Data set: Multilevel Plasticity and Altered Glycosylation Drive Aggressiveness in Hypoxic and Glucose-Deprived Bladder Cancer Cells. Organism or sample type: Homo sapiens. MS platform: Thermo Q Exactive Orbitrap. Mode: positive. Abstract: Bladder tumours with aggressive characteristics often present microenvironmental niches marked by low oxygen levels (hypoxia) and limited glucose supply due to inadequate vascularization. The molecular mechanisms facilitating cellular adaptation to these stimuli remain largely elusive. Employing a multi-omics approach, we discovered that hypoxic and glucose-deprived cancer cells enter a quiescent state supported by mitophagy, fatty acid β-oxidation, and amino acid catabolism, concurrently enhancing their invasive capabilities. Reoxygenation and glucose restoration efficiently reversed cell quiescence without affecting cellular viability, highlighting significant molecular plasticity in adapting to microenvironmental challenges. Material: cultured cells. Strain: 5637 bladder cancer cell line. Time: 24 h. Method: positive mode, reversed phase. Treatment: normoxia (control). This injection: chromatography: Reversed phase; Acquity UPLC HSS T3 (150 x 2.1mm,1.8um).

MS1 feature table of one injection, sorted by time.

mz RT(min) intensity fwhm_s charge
154.984 5.64 1.5e5 91 -
113.970 5.64 1.3e5 8 -
287.162 5.64 1.2e5 5 -
166.991 5.64 1.2e5 254 -
329.933 5.64 1.0e5 63 -
255.214 5.64 9.9e4 6 -
255.158 5.64 9.3e4 11 -
154.970 5.64 7.6e4 10 -
182.977 5.64 7.1e4 20 -
110.016 5.64 7.0e4 10 -
116.002 5.66 1.3e5 306 -
129.127 5.66 8.8e4 43 -
191.978 5.66 8.3e4 34 -
140.488 5.66 7.9e4 18 -
183.138 5.66 7.3e4 31 -
200.996 5.69 2.4e5 215 -
154.486 5.69 1.2e5 29 -
258.065 5.69 1.2e5 310 -
74.531 5.69 8.9e4 45 -
214.040 5.69 8.7e4 41 -
178.946 5.69 7.8e4 30 -
249.939 5.69 7.5e4 9 -
154.997 5.71 1.7e5 135 -
98.516 5.71 9.5e4 17 -
125.991 5.71 8.1e4 5 -
114.961 5.71 7.2e4 12 -
101.080 5.71 6.9e4 21 -
91.055 5.71 6.4e4 29 -
109.085 5.71 6.2e4 10 -
199.169 5.73 2.0e5 417 -
302.914 5.73 7.9e4 60 -
258.279 5.75 3.3e5 9 -
124.076 5.75 6.8e4 23 -
171.138 5.77 3.1e5 14 -
276.897 5.77 9.1e4 36 -
299.183 5.77 9.0e4 6 -
195.174 5.77 7.5e4 69 -
130.492 5.77 7.3e4 20 -
83.050 5.77 6.7e4 6 -
162.100 5.79 6.3e4 18 -
